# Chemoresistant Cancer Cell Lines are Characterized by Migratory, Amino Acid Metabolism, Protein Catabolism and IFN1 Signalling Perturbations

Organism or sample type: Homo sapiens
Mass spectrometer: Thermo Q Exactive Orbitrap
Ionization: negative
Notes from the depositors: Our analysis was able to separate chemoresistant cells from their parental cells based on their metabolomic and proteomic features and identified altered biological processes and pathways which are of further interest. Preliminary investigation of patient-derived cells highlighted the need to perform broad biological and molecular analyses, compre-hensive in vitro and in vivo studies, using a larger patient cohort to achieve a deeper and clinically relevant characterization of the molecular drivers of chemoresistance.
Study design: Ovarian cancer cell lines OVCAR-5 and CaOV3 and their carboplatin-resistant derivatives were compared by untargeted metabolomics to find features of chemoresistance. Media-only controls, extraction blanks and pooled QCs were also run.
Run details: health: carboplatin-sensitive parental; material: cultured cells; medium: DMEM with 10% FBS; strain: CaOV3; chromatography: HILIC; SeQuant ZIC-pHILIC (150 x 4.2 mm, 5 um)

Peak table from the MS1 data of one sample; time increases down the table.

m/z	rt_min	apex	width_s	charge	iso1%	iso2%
486.854	15.12	5.6e5	9	-	-	-
780.773	15.12	5.4e5	6	-	-	-
127.051	15.13	4.8e6	12	-	-	-
282.961	15.13	4.2e6	13	-	-	-
340.919	15.13	3.6e6	14	-	-	-
183.035	15.13	3.4e6	12	-	-	-
342.916	15.13	3.2e6	14	-	-	-
207.036	15.13	3.2e6	13	-	-	-
322.932	15.13	2.9e6	12	-	-	-
438.848	15.13	2.8e6	14	-	-	-
398.877	15.13	2.4e6	15	-	-	-
229.044	15.13	2.3e6	13	-	-	-
486.988	15.13	2.1e6	10	-	-	-
322.953	15.13	1.6e6	14	-	-	-
402.871	15.13	1.4e6	13	-	-	-
602.905	15.13	1.3e6	7	-	-	-
548.941	15.13	1.3e6	10	-	-	-
484.858	15.13	1.2e6	14	-	-	-
542.815	15.13	1.2e6	9	-	-	-
344.913	15.13	1.1e6	11	-	-	-
606.900	15.13	1.1e6	12	-	-	-
324.950	15.13	1.0e6	12	-	-	-
313.000	15.13	8.5e5	14	-	-	-
490.983	15.13	7.9e5	6	-	-	-
614.919	15.13	7.8e5	8	-	-	-
451.011	15.13	7.3e5	8	-	-	-
574.750	15.13	7.2e5	16	-	-	-
722.817	15.13	6.5e5	5	-	-	-
658.733	15.13	5.9e5	8	-	-	-
546.943	15.15	2.3e6	10	-	-	-
488.985	15.15	2.3e6	9	-	-	-
226.999	15.15	2.1e6	13	-	-	-
371.071	15.15	1.8e6	8	-	-	-
429.030	15.15	1.8e6	9	-	-	-
544.947	15.15	1.5e6	13	-	-	-
257.075	15.15	1.2e6	11	-	-	-
610.728	15.15	9.6e5	14	-	-	-
456.836	15.15	9.3e5	17	-	-	-
482.861	15.15	8.5e5	14	-	-	-
520.785	15.15	5.5e5	9	-	-	-
400.874	15.16	3.0e6	15	-	-	-
330.966	15.16	1.8e6	13	-	-	-
264.973	15.16	1.5e6	14	-	-	-
431.026	15.16	1.1e6	10	-	-	-
388.926	15.16	9.7e5	10	-	-	-
134.894	15.16	8.5e5	14	-	-	-
664.858	15.16	8.1e5	8	-	-	-
258.982	15.16	6.7e5	6	-	-	-
511.951	15.18	2.1e6	8	-	-	-
451.996	15.18	1.7e6	8	-	-	-
569.909	15.18	1.4e6	8	-	-	-
336.079	15.18	1.4e6	7	-	-	-
188.993	15.18	1.1e6	13	-	-	-
372.055	15.18	9.6e5	8	-	-	-
348.090	15.18	7.2e5	7	-	-	-
432.010	15.18	6.8e5	6	-	-	-
314.097	15.19	1.6e6	7	-	-	-
453.992	15.19	1.5e6	7	-	-	-
326.109	15.19	8.2e5	7	-	-	-
513.948	15.19	6.9e5	6	-	-	-
182.042	15.19	5.9e5	14	-	-	-
365.246	15.19	5.5e5	29	-	-	-
404.804	15.19	5.3e5	7	-	-	-
509.954	15.21	1.9e6	9	-	-	-
186.975	15.21	1.3e6	16	-	-	-
430.013	15.21	9.8e5	8	-	-	-
251.026	15.21	8.9e5	11	-	-	-
625.871	15.21	7.4e5	6	-	-	-
449.865	15.21	6.8e5	5	-	-	-
245.103	15.21	6.3e5	6	-	-	-
506.836	15.21	6.3e5	8	-	-	-
114.954	15.21	6.1e5	11	-	-	-
482.726	15.21	5.6e5	14	-	-	-
294.825	15.21	5.4e5	6	-	-	-
208.020	15.22	2.5e6	7	-	-	-
273.992	15.22	2.0e6	7	-	-	-
265.978	15.22	1.9e6	8	-	-	-
567.913	15.22	1.5e6	9	-	-	-
394.037	15.22	1.4e6	8	-	-	-
383.892	15.22	1.2e6	6	-	-	-
627.868	15.22	1.1e6	11	-	-	-
325.934	15.22	1.1e6	6	-	-	-
389.909	15.22	1.0e6	7	-	-	-
96.972	15.22	9.4e5	10	-	-	-
534.918	15.22	9.2e5	6	-	-	-
685.828	15.22	8.4e5	10	-	-	-
571.908	15.22	8.4e5	8	-	-	-
629.866	15.22	8.1e5	7	-	-	-
600.775	15.22	7.8e5	11	-	-	-
313.985	15.22	7.4e5	5	-	-	-
182.022	15.22	6.1e5	12	-	-	-
430.726	15.22	5.7e5	24	-	-	-
613.139	15.22	5.5e5	8	-	-	-
265.957	15.22	5.3e5	11	-	-	-
194.873	15.24	5.0e6	26	-	-	-
261.963	15.24	4.6e6	10	-	-	-
260.844	15.24	3.9e6	40	-	-	-
270.845	15.24	2.2e6	24	-	-	-
102.056	15.24	2.1e6	8	-	-	-
398.840	15.24	1.8e6	16	-	-	-
315.081	15.24	1.7e6	6	-	-	-
474.961	15.24	1.6e6	5	-	-	-
160.941	15.24	1.6e6	49	-	-	-
323.937	15.24	1.5e6	6	-	-	-
381.895	15.24	1.4e6	8	-	-	-
337.063	15.24	1.4e6	6	-	-	-
359.044	15.24	1.3e6	6	-	-	-
331.950	15.24	1.3e6	7	-	-	-
650.835	15.24	1.1e6	5	-	-	-
417.003	15.24	1.0e6	5	-	-	-
452.979	15.24	9.5e5	5	-	-	-
454.976	15.24	9.1e5	5	-	-	-
117.968	15.24	8.8e5	24	-	-	-
258.059	15.24	8.5e5	8	-	-	-
98.974	15.24	7.9e5	36	-	-	-
557.769	15.24	7.9e5	7	-	-	-
403.974	15.24	7.8e5	6	-	-	-
338.837	15.24	7.8e5	19	-	-	-
441.852	15.24	7.7e5	9	-	-	-
532.920	15.24	7.7e5	8	-	-	-
196.870	15.24	6.7e5	30	-	-	-
166.017	15.24	6.2e5	5	-	-	-
147.043	15.24	6.1e5	9	-	-	-
288.887	15.24	5.9e5	11	-	-	-
590.878	15.24	5.5e5	5	-	-	-
708.792	15.24	5.5e5	5	-	-	-
803.742	15.24	5.4e5	4	-	-	-
332.846	15.26	5.0e6	25	-	-	-
396.842	15.26	3.2e6	15	-	-	-
336.840	15.26	3.0e6	25	-	-	-
399.861	15.26	2.8e6	11	-	-	-
263.960	15.26	2.8e6	8	-	-	-
234.869	15.26	2.8e6	16	-	-	-
272.842	15.26	2.7e6	20	-	-	-
606.073	15.26	2.3e6	8	-	-	-
254.829	15.26	2.1e6	29	-	-	-
628.055	15.26	1.9e6	8	-	-	-
210.028	15.26	1.7e6	6	-	-	-
302.533	15.26	1.2e6	11	-	-	-
247.039	15.26	1.1e6	6	-	-	-
499.810	15.26	1.1e6	7	-	-	-
287.939	15.26	1.0e6	10	-	-	-
416.754	15.26	8.9e5	35	-	-	-
686.015	15.26	8.4e5	8	-	-	-
395.021	15.26	8.2e5	5	-	-	-
530.674	15.26	7.8e5	14	-	-	-
238.863	15.26	7.8e5	24	-	-	-
592.877	15.26	7.3e5	6	-	-	-
501.808	15.26	7.2e5	5	-	-	-
447.867	15.26	6.3e5	5	-	-	-
297.960	15.26	6.2e5	9	-	-	-
710.790	15.26	6.1e5	5	-	-	-
497.812	15.26	5.8e5	7	-	-	-
565.782	15.26	5.8e5	6	-	-	-
160.061	15.27	5.1e6	11	-	-	-
236.866	15.27	2.5e6	28	-	-	-
344.018	15.27	2.4e6	8	-	-	-
345.897	15.27	2.3e6	9	-	-	-
319.921	15.27	2.3e6	11	-	-	-
321.918	15.27	2.3e6	9	-	-	-
394.846	15.27	2.1e6	31	-	-	-
136.914	15.27	2.0e6	60	-	-	-
178.907	15.27	1.8e6	44	-	-	-
519.772	15.27	1.7e6	8	-	-	-
492.679	15.27	1.5e6	7	-	-	-
374.765	15.27	1.5e6	9	-	-	-
274.839	15.27	1.2e6	24	-	-	-
401.976	15.27	1.1e6	8	-	-	-
490.682	15.27	1.0e6	34	-	-	-
434.720	15.27	9.7e5	35	-	-	-
346.015	15.27	9.2e5	9	-	-	-
323.916	15.27	8.4e5	11	-	-	-
218.020	15.27	8.1e5	6	-	-	-
379.876	15.27	7.5e5	8	-	-	-
232.010	15.27	7.3e5	6	-	-	-
240.002	15.27	6.5e5	9	-	-	-
743.974	15.27	6.5e5	7	-	-	-
459.935	15.27	5.8e5	5	-	-	-
559.767	15.27	5.7e5	7	-	-	-
617.725	15.27	5.6e5	5	-	-	-
532.671	15.27	5.6e5	9	-	-	-
401.858	15.29	3.5e6	11	-	-	-
403.856	15.29	1.9e6	10	-	-	-
517.776	15.29	1.8e6	9	-	-	-
461.814	15.29	1.8e6	10	-	-	-
575.734	15.29	1.5e6	7	-	-	-
484.665	15.29	1.3e6	5	-	-	-
635.691	15.29	1.2e6	8	-	-	-
372.767	15.29	1.1e6	30	-	-	-
482.669	15.29	1.0e6	6	-	-	-
633.694	15.29	8.9e5	6	-	-	-
637.688	15.29	8.5e5	9	-	-	-
376.762	15.29	8.3e5	19	-	-	-
267.987	15.29	8.0e5	6	-	-	-
521.770	15.29	7.2e5	9	-	-	-
751.607	15.29	7.0e5	4	-	-	-
612.724	15.29	5.8e5	4	-	-	-
377.880	15.29	5.6e5	5	-	-	-
869.521	15.29	5.6e5	6	-	-	-
459.817	15.30	2.5e6	8	-	-	-
457.820	15.30	1.7e6	8	-	-	-
577.731	15.30	1.5e6	6	-	-	-
515.779	15.30	9.0e5	12	-	-	-
693.649	15.30	9.0e5	6	-	-	-
695.646	15.30	8.3e5	4	-	-	-
428.704	15.30	6.4e5	25	-	-	-
463.811	15.30	6.3e5	5	-	-	-
573.738	15.30	6.3e5	11	-	-	-
691.652	15.30	5.9e5	5	-	-	-
685.078	15.30	5.8e5	4	-	-	-
539.183	15.32	7.3e5	5	-	-	-
579.728	15.32	6.6e5	9	-	-	-
94.931	15.32	5.9e5	8	-	-	-
569.160	15.32	5.3e5	4	-	-	-
482.810	15.33	1.6e6	22	-	-	-
441.715	15.33	1.2e6	19	-	-	-
262.964	15.33	8.2e5	25	-	-	-
92.934	15.33	7.3e5	7	-	-	-
128.904	15.33	7.3e5	21	-	-	-
130.901	15.33	6.8e5	21	-	-	-
530.858	15.33	6.3e5	22	-	-	-
489.762	15.35	1.7e6	21	-	-	-
203.889	15.35	1.5e6	22	-	-	-
549.718	15.35	1.3e6	19	-	-	-
170.944	15.35	1.0e6	17	-	-	-
533.816	15.35	7.5e5	21	-	-	-
556.671	15.35	6.7e5	21	-	-	-
383.756	15.35	5.6e5	18	-	-	-
540.182	15.35	5.6e5	5	-	-	-
195.976	15.35	5.5e5	15	-	-	-
492.721	15.36	2.4e6	21	-	-	-
205.886	15.36	1.8e6	23	-	-	-
540.769	15.36	1.8e6	21	-	-	-
432.765	15.36	1.7e6	21	-	-	-
436.759	15.36	1.2e6	16	-	-	-
480.813	15.36	1.1e6	22	-	-	-
200.931	15.36	9.5e5	24	-	-	-
546.685	15.36	6.1e5	17	-	-	-
388.711	15.38	5.0e6	20	-	-	-
495.680	15.38	2.3e6	19	-	-	-
543.726	15.38	2.1e6	21	-	-	-
156.877	15.38	2.0e6	27	-	-	-
490.724	15.38	1.9e6	20	-	-	-
542.766	15.38	1.8e6	20	-	-	-
434.762	15.38	1.7e6	20	-	-	-
437.721	15.38	1.7e6	18	-	-	-
622.542	15.38	1.4e6	18	-	-	-
496.715	15.38	1.1e6	15	-	-	-
381.759	15.38	1.1e6	19	-	-	-
427.809	15.38	1.0e6	23	-	-	-
491.759	15.38	8.8e5	19	-	-	-
493.681	15.38	7.3e5	21	-	-	-
355.738	15.38	7.2e5	16	-	-	-
264.897	15.38	6.4e5	52	-	-	-
771.641	15.38	6.3e5	16	-	-	-
561.627	15.38	6.0e5	17	-	-	-
321.804	15.38	5.7e5	9	-	-	-
384.237	15.38	5.4e5	16	-	-	-
142.973	15.38	5.3e5	20	-	-	-
487.765	15.39	2.3e6	19	-	-	-
498.637	15.39	2.2e6	20	-	-	-
553.638	15.39	1.9e6	20	-	-	-
390.708	15.39	1.6e6	17	-	-	-
678.503	15.39	1.5e6	20	-	-	-
379.762	15.39	1.2e6	18	-	-	-
538.772	15.39	1.2e6	21	-	-	-
207.884	15.39	9.3e5	22	-	-	-
92.918	15.39	7.1e5	13	-	-	-
624.540	15.39	6.8e5	21	-	-	-
92.937	15.39	6.4e5	8	-	-	-
767.647	15.39	5.7e5	15	-	-	-
94.931	15.39	5.7e5	5	-	-	-
650.523	15.39	5.3e5	20	-	-	-
382.720	15.41	3.9e6	19	-	-	-
547.721	15.41	2.5e6	19	-	-	-
557.632	15.41	2.2e6	19	-	-	-
494.718	15.41	2.0e6	20	-	-	-
274.792	15.41	1.8e6	24	-	-	-
793.461	15.41	1.0e6	21	-	-	-
776.597	15.41	9.7e5	20	-	-	-
561.588	15.41	8.2e5	15	-	-	-
387.713	15.41	8.0e5	20	-	-	-
383.719	15.41	5.3e5	9	-	-	-
550.679	15.42	2.9e6	20	-	-	-
618.548	15.42	2.8e6	19	-	-	-
545.724	15.42	2.7e6	20	-	-	-
620.545	15.42	2.4e6	21	-	-	-
794.421	15.42	2.4e6	22	-	-	-
448.667	15.42	2.2e6	21	-	-	-
439.718	15.42	1.6e6	19	-	-	-
332.750	15.42	1.6e6	21	-	-	-
787.468	15.42	1.5e6	16	-	-	-
554.674	15.42	1.5e6	19	-	-	-
473.652	15.42	1.4e6	15	-	-	-
474.651	15.42	1.3e6	13	1	44	-
779.555	15.42	1.2e6	22	-	-	-
508.622	15.42	9.8e5	20	-	-	-
374.806	15.42	9.3e5	20	-	-	-
488.726	15.42	7.9e5	20	-	-	-
202.928	15.42	6.7e5	8	-	-	-
430.768	15.42	6.4e5	19	-	-	-
357.735	15.42	5.9e5	15	-	-	-
736.463	15.42	5.6e5	22	-	-	-
506.625	15.44	3.0e6	21	-	-	-
440.679	15.44	2.9e6	18	-	-	-
497.677	15.44	2.9e6	21	-	-	-
555.635	15.44	2.7e6	19	-	-	-
548.682	15.44	1.9e6	21	-	-	-
368.748	15.44	1.9e6	18	-	-	-
364.754	15.44	1.5e6	21	-	-	-
676.507	15.44	1.4e6	18	-	-	-
424.710	15.44	1.3e6	15	-	-	-
774.599	15.44	1.2e6	17	-	-	-
559.629	15.44	1.2e6	20	-	-	-
782.513	15.44	1.1e6	18	-	-	-
501.670	15.44	1.0e6	19	-	-	-
790.428	15.44	9.6e5	21	-	-	-
680.501	15.44	9.6e5	21	-	-	-
376.804	15.44	8.9e5	21	-	-	-
590.568	15.44	8.2e5	20	-	-	-
800.412	15.44	7.1e5	20	-	-	-
783.550	15.44	7.1e5	20	-	-	-
649.525	15.44	7.0e5	15	-	-	-
785.472	15.44	6.9e5	18	-	-	-
551.715	15.44	5.9e5	17	-	-	-
682.498	15.44	5.4e5	11	-	-	-
422.713	15.44	5.4e5	23	-	-	-
558.593	15.45	4.3e6	21	1	15	-
796.418	15.45	2.3e6	22	-	-	-
499.673	15.45	2.0e6	19	-	-	-
792.423	15.45	2.0e6	22	-	-	-
791.463	15.45	1.6e6	18	-	-	-
556.596	15.45	1.4e6	22	-	-	-
385.716	15.45	1.4e6	15	-	-	-
798.415	15.45	1.4e6	20	-	-	-
566.581	15.45	1.3e6	16	-	-	-
616.550	15.45	1.3e6	20	1	40	-
472.654	15.45	1.1e6	16	-	-	-
370.745	15.45	1.0e6	12	-	-	-
769.644	15.45	8.9e5	15	-	-	-
674.510	15.45	7.4e5	12	-	-	-
450.664	15.45	7.1e5	19	-	-	-
94.919	15.45	6.8e5	19	-	-	-
530.612	15.45	6.3e5	19	-	-	-
541.730	15.45	6.2e5	20	-	-	-
778.594	15.45	6.0e5	20	-	-	-
483.771	15.45	5.9e5	19	-	-	-
552.676	15.47	2.8e6	18	-	-	-
366.751	15.47	2.6e6	21	-	-	-
204.941	15.47	2.3e6	30	-	-	-
206.938	15.47	1.2e6	31	-	-	-
777.557	15.47	1.1e6	15	-	-	-
591.566	15.47	8.8e5	14	1	52	-
356.737	15.47	7.9e5	17	-	-	-
471.655	15.47	7.2e5	14	-	-	-
305.906	15.47	6.8e5	7	-	-	-
329.885	15.47	6.5e5	10	-	-	-
616.070	15.47	5.3e5	10	-	-	-
260.967	15.48	1.3e6	24	-	-	-
429.807	15.48	1.3e6	21	-	-	-
247.947	15.48	1.2e6	10	-	-	-
426.707	15.48	1.2e6	22	-	-	-
211.971	15.48	8.7e5	9	-	-	-
468.699	15.48	7.0e5	13	-	-	-
329.965	15.48	5.6e5	8	-	-	-
189.989	15.50	3.5e6	9	-	-	-
176.910	15.50	2.4e6	37	-	-	-
786.509	15.50	1.5e6	16	-	-	-
191.986	15.50	1.4e6	5	-	-	-
269.929	15.50	1.1e6	10	-	-	-
327.887	15.50	9.0e5	8	-	-	-
189.004	15.50	7.0e5	10	-	-	-
435.724	15.50	6.5e5	17	-	-	-
539.807	15.50	6.1e5	21	-	-	-
387.843	15.50	6.0e5	8	-	-	-
445.801	15.50	5.9e5	9	-	-	-
425.813	15.50	5.7e5	19	-	-	-
131.046	15.51	1.8e6	10	-	-	-
485.768	15.51	1.7e6	22	-	-	-
784.511	15.51	1.5e6	21	-	-	-
185.994	15.51	1.2e6	24	-	-	-
431.804	15.51	1.0e6	21	-	-	-
249.944	15.51	7.6e5	7	-	-	-
589.569	15.51	7.6e5	22	-	-	-
271.926	15.51	7.2e5	8	-	-	-
738.460	15.51	6.8e5	19	-	-	-
385.845	15.51	5.5e5	6	-	-	-
214.836	15.53	4.3e6	29	-	-	-
214.048	15.53	2.0e6	16	-	-	-
789.465	15.53	1.8e6	21	-	-	-
484.807	15.53	1.2e6	21	-	-	-
781.552	15.53	1.2e6	17	-	-	-
535.813	15.53	1.2e6	21	-	-	-
272.007	15.53	1.1e6	10	-	-	-
537.810	15.53	9.7e5	21	-	-	-
619.546	15.53	9.2e5	12	-	-	-
531.611	15.53	8.4e5	17	-	-	-
544.763	15.53	8.3e5	22	-	-	-
772.602	15.53	8.2e5	19	-	-	-
533.608	15.53	7.7e5	15	-	-	-
